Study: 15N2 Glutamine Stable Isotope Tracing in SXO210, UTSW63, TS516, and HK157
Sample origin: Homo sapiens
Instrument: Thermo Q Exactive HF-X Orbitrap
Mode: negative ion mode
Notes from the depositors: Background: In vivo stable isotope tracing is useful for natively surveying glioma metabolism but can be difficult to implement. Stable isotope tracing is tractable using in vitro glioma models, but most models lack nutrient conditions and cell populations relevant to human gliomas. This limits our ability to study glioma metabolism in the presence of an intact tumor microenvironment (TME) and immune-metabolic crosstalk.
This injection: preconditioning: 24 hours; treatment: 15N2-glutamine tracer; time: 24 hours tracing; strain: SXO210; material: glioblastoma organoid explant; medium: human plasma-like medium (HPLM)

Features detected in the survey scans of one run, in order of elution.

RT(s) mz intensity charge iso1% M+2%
563 174.947 9.3e5 - - -
563 261.073 7.2e5 1 12 -
563 178.973 4.8e5 - - -
563 121.005 3.6e5 - - -
563 194.946 3.2e5 - - -
563 166.015 2.9e5 - - -
563 122.025 2.7e5 - - -
563 216.928 1.8e5 - - -
563 341.025 1.3e5 - - -
563 356.999 1.3e5 - - -
563 314.905 1.1e5 - - -
563 378.981 1.1e5 - - -
563 176.936 8.1e4 - - -
563 200.943 6.9e4 - - -
563 141.056 6.8e4 - - -
563 140.986 6.5e4 - - -
563 253.217 6.4e4 - - -
564 252.924 3.9e5 - - -
564 234.913 3.0e5 - - -
564 322.986 1.3e5 - - -
564 160.025 1.2e5 - - -
564 276.949 7.1e4 - - -
564 157.006 6.8e4 - - -
564 336.887 5.8e4 - - -
565 337.000 1.7e5 - - -
565 284.978 1.1e5 - - -
565 324.983 7.9e4 - - -
565 179.035 6.7e4 - - -
565 271.105 6.5e4 - - -
565 175.946 5.7e4 - - -
567 346.993 5.3e5 - - -
567 106.041 3.2e5 - - -
567 260.026 2.8e5 1 28 -
567 312.891 1.4e5 - - -
567 330.901 8.3e4 - - -
567 338.887 7.6e4 - - -
567 154.966 6.9e4 - - -
567 132.946 6.5e4 - - -
567 414.977 5.8e4 - - -
568 260.976 9.7e4 - - -
568 276.895 6.3e4 - - -
568 260.910 6.1e4 - - -
568 233.154 6.1e4 - - -
569 165.016 8.4e5 - - -
569 77.040 2.8e5 - - -
569 164.011 2.3e5 - - -
569 157.994 7.5e4 - - -
569 232.902 7.2e4 - - -
569 221.066 6.3e4 - - -
570 298.070 7.7e4 - - -
570 356.898 6.5e4 - - -
571 145.014 7.0e5 - - -
571 130.087 9.5e4 - - -
572 101.024 8.0e5 - - -
572 191.020 8.6e4 - - -
572 351.012 7.4e4 - - -
572 335.902 5.7e4 - - -
574 165.015 9.3e5 - - -
574 289.033 6.7e5 - - -
574 225.252 1.8e5 - - -
574 124.003 6.5e4 - - -
575 286.954 6.4e4 - - -
576 425.081 1.1e5 - - -
576 185.155 6.1e4 - - -
577 106.041 7.9e5 - - -
577 107.036 8.3e4 - - -
577 269.212 6.7e4 - - -
577 129.039 6.0e4 - - -
577 96.977 5.9e4 - - -
578 164.462 5.9e4 - - -
579 185.082 7.7e4 - - -
579 123.020 6.7e4 - - -
579 155.071 6.0e4 - - -
579 327.181 5.7e4 - - -
581 292.891 2.9e5 - - -
581 235.991 1.3e5 - - -
581 310.902 1.0e5 - - -
581 353.028 9.4e4 - - -
582 236.988 4.7e5 - - -
582 314.965 3.2e5 - - -
582 275.021 7.5e4 - - -
582 392.942 6.8e4 - - -
583 116.035 1.6e5 - - -
583 313.969 9.9e4 - - -
583 173.082 6.9e4 - - -
584 210.008 8.3e5 - - -
584 133.042 3.3e5 - - -
584 71.014 2.2e5 - - -
584 120.035 1.9e5 - - -
584 152.986 1.5e5 - - -
584 319.043 1.4e5 - - -
584 119.032 7.7e4 - - -
584 155.037 6.6e4 - - -
584 237.124 6.3e4 - - -
585 99.009 1.1e5 - - -
586 165.027 2.8e5 - - -
586 218.986 8.9e4 - - -
586 124.004 8.7e4 - - -
586 226.996 5.5e4 - - -
588 121.027 2.6e5 - - -
